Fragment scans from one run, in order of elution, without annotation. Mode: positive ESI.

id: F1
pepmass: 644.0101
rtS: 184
180.9340 3%; 248.0791 3%; 332.9274 4%; 336.9365 3%;
410.6525 3%; 415.1739 3%; 525.6981 3%; 529.6078 3%;
560.0568 3%; 582.0150 3%; 602.0123 8%; 621.9565 3%;
622.3663 3%; 640.9404 3%; 641.0098 14%; 641.5012 8%;
642.2839 3%; 644.0112 100%

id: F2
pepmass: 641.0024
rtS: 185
135.1093 10%; 183.1482 11%; 187.9805 10%; 205.9555 11%;
252.9375 11%; 304.9803 10%; 320.0776 10%; 323.1331 10%;
331.9444 13%; 376.1441 13%; 423.1453 11%; 452.1383 10%;
532.1713 15%; 540.0033 11%; 582.0251 14%; 602.0165 15%;
603.0338 16%; 641.0074 100%

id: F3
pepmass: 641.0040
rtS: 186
116.0707 11%; 183.0072 15%; 215.1401 17%; 248.9746 11%;
320.9557 12%; 321.9840 13%; 339.0028 11%; 359.2089 13%;
387.1703 12%; 517.6600 19%; 535.1728 13%; 564.6895 19%;
578.0966 12%; 602.0184 86%; 603.0255 30%; 611.1759 14%;
637.3129 14%; 641.0028 100%

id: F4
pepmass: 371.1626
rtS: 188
85.0677 14%; 120.9775 17%; 145.0518 14%; 243.9401 27%;
246.0990 16%; 247.9301 50%; 259.0450 17%; 268.9016 20%;
269.9336 20%; 309.9536 16%; 320.0703 19%; 328.7124 16%;
338.9959 22%; 343.1931 16%; 354.7016 20%; 358.0020 19%;
360.0136 31%; 371.1586 100%

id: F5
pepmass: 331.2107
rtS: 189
86.0969 6%; 113.0958 6%; 137.1024 6%; 149.0639 11%;
170.1142 8%; 176.9366 6%; 203.1178 11%; 240.9323 10%;
241.0950 6%; 244.1006 9%; 244.9299 6%; 256.0316 7%;
261.0137 8%; 270.9009 6%; 314.1246 7%; 324.1221 6%;
329.1959 11%; 331.2109 100%

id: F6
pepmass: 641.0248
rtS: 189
179.1157 20%; 186.1172 18%; 224.9800 17%; 243.0529 18%;
299.0647 24%; 329.9621 28%; 374.9728 19%; 385.3976 20%;
497.2208 19%; 517.9998 24%; 543.9948 18%; 551.8820 18%;
559.1905 17%; 562.0191 17%; 581.9919 22%; 602.0277 100%;
630.9908 22%; 639.1748 18%

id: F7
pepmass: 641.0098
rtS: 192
129.1038 12%; 197.1245 6%; 209.9690 7%; 215.0046 8%;
215.1499 7%; 311.0008 6%; 391.9778 6%; 443.1814 8%;
479.6899 8%; 490.2105 6%; 501.3496 8%; 562.0095 9%;
577.9554 7%; 578.2526 8%; 582.0076 12%; 602.0201 36%;
603.0244 9%; 641.0071 100%

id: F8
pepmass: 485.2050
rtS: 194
117.0711 9%; 166.0516 8%; 177.0565 8%; 179.0063 10%;
198.0637 12%; 216.0704 7%; 239.0985 10%; 243.0863 100%;
244.0900 29%; 245.0959 11%; 373.1838 9%; 378.1523 88%;
379.1565 45%; 380.1282 8%; 412.3482 8%; 422.2418 8%;
443.8371 8%; 483.2499 9%

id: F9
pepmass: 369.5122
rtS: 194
177.0451 42%; 211.0940 39%; 212.9204 86%; 218.9479 42%;
229.9247 87%; 247.1237 42%; 247.9330 100%; 271.9320 83%;
297.0202 39%; 297.8627 42%; 298.7234 52%; 299.6934 41%;
313.9405 41%; 323.9933 60%; 328.2455 43%; 339.6763 37%;
348.7018 42%; 348.9804 61%

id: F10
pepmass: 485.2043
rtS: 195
172.0873 4%; 198.0660 5%; 215.1437 2%; 216.0766 8%;
243.0872 68%; 244.0958 17%; 245.1022 5%; 246.1043 2%;
257.1073 6%; 377.1488 4%; 378.1545 100%; 379.1190 2%;
379.1606 54%; 380.1602 5%; 485.2063 4%

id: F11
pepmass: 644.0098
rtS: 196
162.0536 6%; 195.1347 5%; 368.0947 6%; 412.2027 6%;
437.9718 5%; 467.2691 5%; 469.1543 5%; 518.0042 8%;
536.7935 5%; 549.4606 5%; 554.5097 5%; 567.1043 6%;
602.0262 21%; 603.0240 12%; 640.2498 6%; 641.0003 30%;
641.5871 5%; 644.0106 100%

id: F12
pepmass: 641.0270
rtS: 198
81.0574 15%; 161.0089 12%; 176.9030 16%; 228.9055 13%;
269.0945 12%; 282.0384 13%; 308.9567 18%; 340.0964 13%;
351.9637 13%; 378.1946 17%; 385.1905 16%; 448.1271 14%;
476.8757 14%; 589.5844 18%; 593.2418 14%; 602.0209 100%;
603.0208 20%; 615.0075 14%

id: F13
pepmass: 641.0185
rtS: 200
167.0663 24%; 227.1827 24%; 248.9702 32%; 262.8509 34%;
309.0996 23%; 350.9538 32%; 353.0193 25%; 434.0050 24%;
435.5226 28%; 555.9832 40%; 565.5803 26%; 580.6548 37%;
580.9948 27%; 582.0168 36%; 598.9913 28%; 600.2136 27%;
602.0220 100%; 639.1669 34%

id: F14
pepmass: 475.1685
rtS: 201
161.0740 6%; 169.0441 5%; 196.8752 5%; 214.9551 5%;
226.1169 7%; 238.9686 5%; 299.1392 100%; 300.1495 24%;
301.1395 9%; 330.2444 6%; 355.1673 9%; 394.9546 5%;
415.1418 6%; 429.8054 6%; 431.9895 6%; 456.2355 5%;
472.3020 5%; 473.1647 5%

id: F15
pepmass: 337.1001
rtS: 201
109.9675 9%; 111.9781 9%; 127.0498 6%; 154.9117 7%;
162.0174 7%; 174.8838 6%; 200.1304 9%; 232.9389 11%;
242.0720 7%; 242.1058 10%; 258.1571 8%; 269.0858 9%;
274.1177 7%; 283.0729 8%; 293.0766 8%; 302.1224 7%;
331.2158 12%; 337.1032 100%

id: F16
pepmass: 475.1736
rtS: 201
171.0902 2%; 196.1103 3%; 197.1075 3%; 212.1229 4%;
225.1021 6%; 238.1173 3%; 239.1220 7%; 240.1162 4%;
254.1231 3%; 271.1451 13%; 297.0808 3%; 299.1384 100%;
300.1451 15%; 301.1398 4%; 357.2264 3%; 408.1266 3%;
473.6633 3%; 475.1704 58%

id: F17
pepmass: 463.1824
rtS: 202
130.0647 8%; 200.1496 7%; 227.1577 7%; 256.1208 7%;
256.9716 6%; 278.9729 6%; 287.1066 9%; 299.1391 6%;
332.1782 9%; 360.0911 6%; 393.1239 7%; 395.2214 6%;
423.4774 8%; 440.0233 6%; 446.4453 6%; 458.0215 6%;
461.1978 7%; 463.1828 100%

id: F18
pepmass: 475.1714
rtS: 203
83.0110 4%; 197.1327 4%; 199.1229 4%; 210.1134 5%;
211.1144 5%; 225.1036 5%; 226.1108 5%; 237.1034 5%;
240.1270 5%; 260.9587 5%; 271.1460 10%; 284.1149 11%;
299.1397 100%; 300.1446 11%; 350.1998 4%; 364.0428 5%;
407.0282 4%; 475.1705 34%

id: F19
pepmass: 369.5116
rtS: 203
132.1005 29%; 142.0698 28%; 208.9696 23%; 212.9006 33%;
244.9253 38%; 245.9226 45%; 246.9423 24%; 247.9305 100%;
254.9236 36%; 271.9301 38%; 274.8705 27%; 282.8251 33%;
285.9772 24%; 339.7405 36%; 349.0010 30%; 350.0025 27%;
355.9554 34%; 360.0126 49%

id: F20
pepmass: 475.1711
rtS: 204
135.1088 9%; 136.9327 8%; 147.0879 12%; 147.1223 12%;
183.9045 8%; 212.1037 9%; 226.1060 10%; 230.0383 10%;
241.1327 12%; 271.1357 19%; 284.1230 9%; 289.0016 10%;
299.1364 100%; 300.1415 23%; 403.6932 9%; 435.3119 9%;
456.2576 10%; 475.1730 34%

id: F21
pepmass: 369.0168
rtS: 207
233.2138 30%; 238.0526 35%; 245.9440 33%; 247.9322 100%;
261.7106 33%; 285.9516 52%; 288.9394 32%; 322.8625 34%;
328.9934 40%; 339.0090 39%; 339.2484 35%; 348.0058 81%;
348.7521 61%; 355.9571 45%; 358.0044 70%; 360.0125 43%;
367.2003 35%; 367.2275 36%

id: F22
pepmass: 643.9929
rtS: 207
177.0640 15%; 245.9357 15%; 300.1421 15%; 311.9624 15%;
368.2493 16%; 380.7455 14%; 413.3055 25%; 419.1120 15%;
463.6932 15%; 492.0785 23%; 562.0244 18%; 578.8513 16%;
585.2107 19%; 590.2355 16%; 602.0203 92%; 640.9577 16%;
641.0063 100%; 641.5010 39%

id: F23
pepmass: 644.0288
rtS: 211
147.0719 44%; 160.9956 40%; 216.1098 41%; 246.0993 73%;
367.0992 44%; 427.1635 54%; 464.2736 44%; 501.9877 44%;
543.4567 41%; 582.0073 70%; 583.0219 43%; 601.6984 43%;
602.0236 100%; 602.0751 38%; 603.0314 40%; 605.2808 52%;
607.2396 46%; 641.0052 60%

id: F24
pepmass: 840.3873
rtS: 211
83.0471 6%; 129.1001 7%; 132.0765 7%; 151.0952 7%;
167.0542 6%; 168.0759 6%; 213.0714 6%; 214.1197 6%;
225.0690 6%; 238.0460 6%; 242.0568 6%; 244.1518 7%;
266.1247 6%; 554.9633 6%; 579.4127 7%; 742.0193 6%;
837.9964 6%; 840.3859 100%

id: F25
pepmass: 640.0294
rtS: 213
84.0807 21%; 87.0526 33%; 130.1053 20%; 136.0762 34%;
229.1284 19%; 240.1308 35%; 247.9958 19%; 268.0621 15%;
320.1223 15%; 336.1458 16%; 435.9841 18%; 531.5216 16%;
543.8773 22%; 602.0300 89%; 616.0125 16%; 625.2694 18%;
632.3622 18%; 640.0358 100%

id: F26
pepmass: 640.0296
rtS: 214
86.0958 31%; 87.0567 6%; 129.1016 16%; 136.0772 7%;
161.0985 7%; 185.9480 8%; 214.0630 7%; 229.1526 8%;
401.0472 7%; 503.2628 7%; 583.3245 7%; 602.0217 29%;
632.7804 8%; 633.7930 8%; 635.7979 7%; 636.0248 10%;
636.5204 13%; 640.0290 100%

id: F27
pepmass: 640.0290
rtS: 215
84.0806 9%; 86.0970 19%; 87.0546 11%; 88.0376 11%;
97.0406 8%; 119.0493 6%; 136.0765 15%; 254.1469 8%;
348.0696 7%; 430.1788 8%; 602.0205 14%; 603.0307 7%;
633.7903 7%; 636.0339 7%; 636.3280 7%; 636.5605 7%;
637.0353 7%; 640.0307 100%

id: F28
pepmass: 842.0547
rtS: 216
86.0960 5%; 87.0551 3%; 88.0386 5%; 129.1016 5%;
136.0750 6%; 184.0722 3%; 244.1667 3%; 840.0541 71%;
840.3880 100%; 842.0535 4%

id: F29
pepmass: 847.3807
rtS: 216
86.0974 30%; 129.1044 42%; 132.0799 19%; 136.0739 33%;
184.0720 20%; 214.1139 19%; 224.0633 21%; 235.1048 16%;
242.0664 16%; 245.1740 17%; 297.0639 25%; 353.2389 16%;
622.0248 37%; 634.3571 19%; 640.2841 18%; 841.3703 17%;
843.6273 16%; 847.3898 100%

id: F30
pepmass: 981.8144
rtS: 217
84.0808 9%; 87.0525 17%; 238.1194 9%; 276.1253 11%;
557.1856 12%; 622.0389 9%; 700.7681 10%; 741.4576 11%;
839.6854 13%; 839.8792 12%; 840.0540 100%; 840.3824 69%;
840.7166 81%; 840.8024 13%; 841.0556 54%; 841.3973 42%;
841.7267 19%; 842.0458 10%

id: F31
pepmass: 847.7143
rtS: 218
86.0936 11%; 129.0999 11%; 130.1115 11%; 136.0777 25%;
217.1001 11%; 249.0743 10%; 266.1524 11%; 299.1406 13%;
400.0838 11%; 525.2383 12%; 622.0275 20%; 689.5997 10%;
755.9705 10%; 845.0530 12%; 845.3967 11%; 845.7227 11%;
846.0513 62%; 847.7196 100%

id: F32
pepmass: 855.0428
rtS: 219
129.1031 20%; 205.0992 11%; 206.0538 10%; 208.0748 10%;
211.0473 10%; 265.1312 19%; 540.7488 11%; 587.3045 10%;
599.9296 17%; 622.0475 10%; 634.9409 11%; 648.2433 15%;
808.7158 13%; 829.0184 12%; 852.7069 58%; 853.0368 100%;
853.3694 74%; 855.0375 16%

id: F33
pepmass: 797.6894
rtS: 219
86.0962 24%; 129.1020 100%; 130.1089 9%; 136.0749 38%;
214.1196 10%; 255.1118 10%; 342.1073 8%; 355.1202 10%;
583.2470 9%; 593.0573 10%; 622.0217 17%; 660.6090 8%;
729.9221 12%; 734.7886 10%; 739.2495 9%; 743.9916 8%;
788.0104 14%; 797.6943 35%

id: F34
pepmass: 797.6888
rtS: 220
86.0940 13%; 91.0526 13%; 116.0719 16%; 129.1019 100%;
130.1072 9%; 136.0446 9%; 136.0741 54%; 242.1825 15%;
299.1362 10%; 589.6916 9%; 620.2690 9%; 672.6785 12%;
731.9330 10%; 759.6575 16%; 788.6735 18%; 789.0178 11%;
794.8322 11%; 797.6895 74%

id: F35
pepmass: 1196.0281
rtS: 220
115.0857 12%; 129.1051 13%; 163.0592 13%; 184.0668 12%;
199.1105 12%; 223.0897 13%; 314.1364 15%; 356.0962 11%;
569.3704 15%; 622.0477 12%; 648.1964 11%; 756.3249 11%;
783.7391 13%; 790.0955 15%; 927.9462 12%; 1069.9489 12%;
1161.3085 14%; 1196.0345 100%

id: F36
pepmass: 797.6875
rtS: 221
86.0964 24%; 116.0691 15%; 119.0499 12%; 129.1010 100%;
130.1011 11%; 136.0743 48%; 211.0571 11%; 212.0587 11%;
300.1390 11%; 631.4398 11%; 655.1932 12%; 743.0045 22%;
786.2715 12%; 788.0334 18%; 788.3673 19%; 788.6975 17%;
792.0208 14%; 797.6944 47%

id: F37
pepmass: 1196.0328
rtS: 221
129.1008 13%; 159.0964 12%; 214.1203 18%; 254.1487 11%;
355.2822 14%; 431.1893 14%; 568.2544 11%; 585.2791 13%;
613.2648 19%; 641.2354 11%; 656.9764 12%; 757.3301 11%;
1066.4130 14%; 1114.7548 12%; 1145.9369 11%; 1176.3297 14%;
1187.0148 22%; 1196.0366 100%

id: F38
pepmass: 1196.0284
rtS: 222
129.1050 15%; 166.0609 9%; 189.1677 9%; 241.0988 9%;
313.1503 8%; 314.1327 8%; 341.1474 11%; 622.0245 14%;
712.2969 8%; 822.2098 8%; 1028.4532 11%; 1075.4337 9%;
1086.7440 10%; 1127.5276 8%; 1132.4767 8%; 1182.0409 12%;
1187.0255 9%; 1196.0371 100%

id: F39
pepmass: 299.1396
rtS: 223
85.0306 8%; 85.0839 7%; 124.0363 7%; 194.0952 11%;
207.1117 8%; 211.1256 7%; 217.0334 7%; 220.1076 10%;
233.1189 7%; 240.1262 9%; 241.0932 8%; 257.1241 11%;
257.2353 7%; 263.2415 8%; 271.1364 11%; 272.1412 7%;
295.1121 8%; 299.1364 100%

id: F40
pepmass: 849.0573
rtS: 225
86.0969 28%; 129.1034 26%; 136.0802 12%; 147.0430 17%;
162.0519 11%; 213.1674 11%; 218.0593 14%; 385.1933 13%;
650.1464 15%; 707.6628 14%; 708.6320 13%; 740.0208 15%;
769.6729 14%; 840.7051 15%; 841.7196 18%; 846.3764 27%;
846.7318 25%; 849.0585 100%

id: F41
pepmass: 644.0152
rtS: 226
86.0954 5%; 186.9608 6%; 212.9181 6%; 213.0123 5%;
291.0964 5%; 397.2929 5%; 455.9910 5%; 518.0117 5%;
520.2344 10%; 522.0264 5%; 541.9929 5%; 602.0190 15%;
603.0473 6%; 604.0153 6%; 639.9561 6%; 641.0107 17%;
641.4915 9%; 644.0081 100%

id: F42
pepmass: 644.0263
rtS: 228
148.0045 32%; 205.0473 23%; 299.1395 26%; 326.9614 25%;
334.6544 33%; 393.9788 24%; 433.1569 22%; 455.9932 22%;
544.3154 23%; 602.0186 65%; 622.0287 41%; 636.7721 24%;
640.2709 26%; 640.9473 24%; 641.0076 100%; 641.2507 26%;
641.5036 38%; 642.0204 30%

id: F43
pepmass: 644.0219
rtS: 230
110.0714 5%; 200.0647 5%; 299.1434 6%; 334.8781 6%;
355.1105 6%; 371.9716 5%; 373.9567 5%; 397.3141 6%;
415.3239 12%; 433.3266 8%; 451.3387 6%; 561.2184 7%;
602.0232 20%; 639.9854 6%; 640.9996 17%; 641.5200 6%;
641.9938 6%; 644.0129 100%

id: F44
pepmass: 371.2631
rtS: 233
125.9949 27%; 243.9457 26%; 247.9287 28%; 271.9343 56%;
286.1447 26%; 290.9251 26%; 291.9322 30%; 296.9348 26%;
299.0076 44%; 299.2026 29%; 308.9940 36%; 334.9344 24%;
337.7338 25%; 339.7586 24%; 339.9953 26%; 353.2544 56%;
358.0128 30%; 360.0118 100%

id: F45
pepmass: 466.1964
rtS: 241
113.0961 6%; 149.1371 8%; 159.1190 6%; 171.0249 6%;
212.0989 7%; 253.1750 6%; 289.1373 6%; 320.1302 8%;
327.0453 7%; 362.8716 7%; 393.1789 11%; 397.3140 9%;
399.3278 6%; 415.3367 6%; 416.3111 6%; 433.3272 17%;
444.9564 6%; 466.1997 100%

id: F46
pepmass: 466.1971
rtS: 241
123.0806 12%; 143.0863 9%; 145.0089 9%; 177.1328 10%;
202.9425 10%; 213.1064 11%; 284.1117 12%; 285.1219 13%;
302.1067 9%; 304.1165 16%; 334.1012 15%; 339.2708 11%;
374.0579 12%; 376.1528 10%; 380.2250 10%; 406.1759 11%;
451.5161 11%; 466.1960 100%

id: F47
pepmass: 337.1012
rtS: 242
137.9946 6%; 176.9936 6%; 211.0880 5%; 222.8625 7%;
252.9459 5%; 268.1445 9%; 269.9217 9%; 274.0819 7%;
278.9384 6%; 296.1602 12%; 300.9214 6%; 302.1089 5%;
306.1706 14%; 313.1989 5%; 318.2086 5%; 322.0846 10%;
331.2114 8%; 337.1034 100%

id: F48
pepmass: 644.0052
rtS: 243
120.0881 4%; 206.9726 3%; 212.1418 3%; 224.0399 3%;
244.9179 3%; 245.9327 3%; 291.0267 4%; 307.1617 3%;
397.3077 9%; 415.3152 3%; 472.9137 3%; 569.1479 3%;
602.0301 11%; 617.9570 4%; 640.9922 12%; 641.5078 5%;
642.0381 3%; 644.0109 100%

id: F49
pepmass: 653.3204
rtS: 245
183.0315 7%; 190.1252 8%; 221.1371 10%; 337.1009 13%;
382.2190 8%; 441.2745 9%; 442.2604 10%; 459.2775 18%;
477.2892 8%; 495.2950 18%; 513.3176 7%; 514.0910 9%;
520.3091 7%; 551.2803 8%; 589.2949 9%; 622.0187 8%;
651.3779 12%; 653.3197 100%

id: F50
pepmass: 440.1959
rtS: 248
122.0221 8%; 145.0301 26%; 149.0641 9%; 151.0796 8%;
177.0153 10%; 177.0535 100%; 178.0574 22%; 194.8358 8%;
205.1196 8%; 225.1599 11%; 237.0567 9%; 248.1464 12%;
269.1339 8%; 383.0718 10%; 383.2905 11%; 385.3174 8%;
431.0950 9%; 433.2502 11%

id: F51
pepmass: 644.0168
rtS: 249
157.0871 6%; 168.9762 4%; 254.2001 3%; 258.9377 3%;
393.9736 3%; 395.2937 4%; 411.1677 3%; 414.3086 5%;
431.3231 8%; 563.5203 3%; 580.9899 5%; 588.3259 5%;
591.1646 5%; 602.0209 10%; 608.4210 3%; 641.0006 8%;
641.5125 14%; 644.0123 100%

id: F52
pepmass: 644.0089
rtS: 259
89.0565 19%; 211.1446 9%; 255.2161 10%; 270.8723 9%;
309.1719 10%; 317.9752 9%; 351.9573 14%; 426.0129 9%;
475.7800 10%; 490.2083 11%; 542.0037 10%; 577.2490 12%;
602.0184 25%; 602.6876 12%; 613.0455 11%; 637.9707 11%;
641.0036 24%; 644.0078 100%

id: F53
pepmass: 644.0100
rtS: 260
89.0575 20%; 124.0813 19%; 133.0870 25%; 166.0793 15%;
175.0913 13%; 177.1078 18%; 190.1180 14%; 199.1298 13%;
221.1389 28%; 243.1505 14%; 265.1468 15%; 291.7499 12%;
309.1782 20%; 381.3195 11%; 602.0214 13%; 640.9778 22%;
641.0229 24%; 644.0090 100%

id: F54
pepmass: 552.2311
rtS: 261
89.0576 6%; 133.0861 11%; 163.1473 5%; 177.1159 6%;
395.2267 25%; 396.2294 11%; 413.2356 47%; 414.2365 12%;
431.2450 20%; 432.2440 9%; 450.2544 5%; 493.1985 26%;
511.2056 30%; 513.2078 6%; 529.2146 100%; 530.2144 32%;
531.2117 8%; 547.2250 6%

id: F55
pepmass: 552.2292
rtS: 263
133.0885 4%; 201.1614 4%; 395.2255 21%; 396.2363 6%;
413.2353 52%; 414.2442 10%; 431.2438 24%; 493.1903 23%;
494.1977 5%; 511.1547 6%; 511.2067 38%; 512.2086 7%;
529.2137 100%; 530.2146 27%; 531.2177 11%; 532.2231 4%;
533.2089 4%; 552.2263 4%

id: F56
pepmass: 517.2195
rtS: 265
89.0589 9%; 117.9984 5%; 133.0999 6%; 142.9383 100%;
144.9411 12%; 159.0952 5%; 160.9503 15%; 162.1129 5%;
207.0570 7%; 308.2128 5%; 338.2321 5%; 351.1734 6%;
378.9858 7%; 381.0950 5%; 397.2749 8%; 496.5469 6%;
514.2971 6%; 517.2238 41%

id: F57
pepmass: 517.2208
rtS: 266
142.9388 100%; 144.9436 4%; 155.2031 4%; 160.9504 6%;
163.1127 4%; 180.0725 4%; 193.0433 5%; 238.1444 4%;
250.0781 4%; 332.2389 4%; 338.2298 5%; 357.2867 11%;
464.1657 4%; 465.2021 5%; 473.9093 5%; 479.7137 6%;
496.2474 4%; 517.2214 37%

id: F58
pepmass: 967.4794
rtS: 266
173.1291 4%; 279.2360 5%; 357.2755 13%; 358.2787 7%;
375.1772 4%; 379.2633 8%; 397.2178 8%; 397.2726 100%;
398.2771 10%; 399.2780 6%; 415.2816 11%; 495.2438 11%;
511.2203 3%; 513.2588 4%; 774.9154 5%; 869.5240 9%;
870.5515 4%; 967.4867 14%

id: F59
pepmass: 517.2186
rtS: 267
91.0361 7%; 107.0839 6%; 119.0826 6%; 140.0697 6%;
142.9378 100%; 145.0157 7%; 162.1150 10%; 195.1361 7%;
263.1736 6%; 297.0732 7%; 354.2634 7%; 357.2785 7%;
427.9634 6%; 477.0553 6%; 497.7506 7%; 508.9686 10%;
515.2786 6%; 517.2216 57%

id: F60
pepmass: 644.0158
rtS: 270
89.0577 9%; 102.0704 8%; 130.0834 8%; 142.9359 9%;
147.0314 9%; 168.0389 9%; 170.9669 10%; 204.0856 9%;
231.0824 9%; 363.0500 7%; 368.0628 9%; 397.0648 9%;
529.1917 8%; 595.3134 7%; 602.0154 14%; 603.0363 16%;
641.0283 24%; 644.0088 100%

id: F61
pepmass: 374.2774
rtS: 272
133.1006 3%; 145.1012 6%; 147.1166 3%; 159.1163 5%;
171.1169 3%; 185.1329 4%; 199.1471 7%; 213.1635 6%;
227.1806 5%; 239.1805 11%; 245.1527 6%; 254.2018 7%;
273.1843 4%; 337.2547 6%; 355.2643 100%; 356.2672 29%;
357.2703 3%; 374.2789 8%

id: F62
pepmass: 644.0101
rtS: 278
177.0554 6%; 244.0750 9%; 254.1414 7%; 265.8764 8%;
326.8129 7%; 357.2807 7%; 432.1140 13%; 443.2547 7%;
485.1602 8%; 508.0216 9%; 555.2313 8%; 579.1674 9%;
594.2670 7%; 630.2928 8%; 640.9946 21%; 641.4958 13%;
642.3640 8%; 644.0071 100%

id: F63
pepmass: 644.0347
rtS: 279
95.0428 60%; 121.0542 49%; 165.1414 63%; 177.0490 56%;
222.9249 54%; 239.1230 75%; 253.0787 67%; 258.9702 68%;
305.1444 56%; 314.9163 51%; 383.1468 60%; 462.3506 61%;
487.0640 67%; 511.4942 100%; 602.0152 77%; 626.9801 63%;
640.9517 51%; 641.0122 70%

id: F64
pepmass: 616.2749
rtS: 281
243.9422 29%; 245.9381 66%; 246.9210 37%; 247.9330 69%;
267.9431 29%; 287.9457 34%; 290.9251 39%; 331.9531 47%;
383.3309 100%; 384.3347 46%; 393.9715 43%; 413.2379 39%;
413.9775 29%; 455.9884 29%; 477.9908 32%; 511.2029 53%;
529.2156 34%; 540.0090 52%

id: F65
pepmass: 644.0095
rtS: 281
178.0340 7%; 190.8980 7%; 191.9611 7%; 229.0579 8%;
296.9523 7%; 357.2724 8%; 361.0997 7%; 405.1250 11%;
413.2545 7%; 435.3379 11%; 471.3099 16%; 474.9766 8%;
602.0215 24%; 603.0356 8%; 619.9037 8%; 641.0023 22%;
642.0009 8%; 644.0142 100%

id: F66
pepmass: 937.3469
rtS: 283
230.1178 5%; 241.1318 9%; 297.1242 10%; 299.1418 100%;
300.1436 20%; 301.1452 6%; 332.7328 5%; 355.2533 5%;
457.1500 7%; 470.3640 5%; 475.1728 76%; 476.1736 17%;
583.2554 18%; 584.2573 10%; 759.2729 11%; 760.2939 8%;
761.3057 11%; 935.3235 6%

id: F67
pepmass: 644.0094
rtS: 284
85.0272 5%; 145.1076 6%; 178.0105 5%; 206.0917 5%;
245.0115 5%; 302.0897 5%; 364.8157 5%; 384.3097 7%;
412.1837 6%; 471.3136 17%; 538.1390 5%; 545.3893 5%;
551.1934 6%; 579.2298 5%; 641.8137 7%; 642.0085 6%;
642.3754 10%; 644.0104 100%

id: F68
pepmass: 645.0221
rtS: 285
117.9972 48%; 130.0513 46%; 145.0295 46%; 198.0248 38%;
200.1318 46%; 231.0879 39%; 253.1393 100%; 261.0803 57%;
299.1320 52%; 319.1006 50%; 321.0182 55%; 400.0445 57%;
416.2932 43%; 483.3100 39%; 539.2421 77%; 544.3391 61%;
602.0439 41%; 642.3242 64%

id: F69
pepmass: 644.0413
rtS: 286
162.1190 21%; 261.1840 19%; 271.0770 20%; 303.1069 19%;
323.9951 21%; 357.2729 27%; 463.7435 19%; 466.9774 19%;
517.9962 28%; 519.9747 26%; 523.1279 20%; 530.2118 24%;
578.1199 22%; 602.6962 20%; 624.0527 20%; 641.0113 100%;
641.2148 22%; 641.3065 33%

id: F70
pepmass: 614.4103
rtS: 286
109.0991 17%; 121.1041 13%; 135.1204 14%; 141.0160 15%;
159.0309 21%; 201.1649 16%; 365.3167 30%; 366.3177 15%;
383.3284 100%; 384.3396 34%; 395.2241 23%; 401.3358 38%;
413.2349 17%; 511.2063 45%; 512.1917 25%; 529.2186 35%;
559.3588 19%; 595.3890 18%

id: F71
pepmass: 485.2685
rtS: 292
95.0870 12%; 135.1214 6%; 162.1117 100%; 163.1171 7%;
204.0774 6%; 210.9041 7%; 224.9082 6%; 258.0027 6%;
274.0496 6%; 343.0585 6%; 387.3380 9%; 405.0391 7%;
426.1580 6%; 426.1974 21%; 426.8984 9%; 468.0413 7%;
483.0096 6%; 485.2705 41%

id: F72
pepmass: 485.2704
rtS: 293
147.0662 6%; 162.1121 100%; 163.1183 7%; 164.1137 6%;
177.0533 6%; 209.1279 6%; 226.8725 5%; 321.1163 6%;
321.1419 8%; 324.1595 7%; 326.7943 6%; 390.0966 5%;
424.1758 5%; 426.1577 14%; 426.1938 17%; 427.1832 5%;
437.1671 7%; 485.2657 36%

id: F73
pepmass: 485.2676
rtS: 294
85.0268 6%; 144.1053 4%; 153.0193 4%; 162.1123 100%;
163.1255 5%; 178.1222 3%; 196.0397 3%; 214.8660 3%;
221.1479 3%; 289.3373 4%; 299.1378 3%; 316.1710 3%;
403.7556 4%; 426.1949 13%; 429.2132 5%; 440.4861 3%;
448.2025 3%; 485.2626 16%

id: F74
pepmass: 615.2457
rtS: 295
182.9742 14%; 197.1070 16%; 227.1152 12%; 238.1056 13%;
245.9363 13%; 266.1095 14%; 273.1145 12%; 299.0995 14%;
299.1398 100%; 300.1440 18%; 383.3290 27%; 477.9915 15%;
493.1945 19%; 511.2148 19%; 513.2294 13%; 529.2183 16%;
612.2535 14%; 615.2395 34%

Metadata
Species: Homo sapiens
MS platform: impact
Study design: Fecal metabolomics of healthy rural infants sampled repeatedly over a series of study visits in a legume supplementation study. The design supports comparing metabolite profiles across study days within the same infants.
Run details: time: day 2; method: C18 reverse phase, ESI positive, Maxis Impact HD; clinical group: healthy; material: feces; extract: ethanol-water (9:1)
Study: Malawi Legume Study
MassIVE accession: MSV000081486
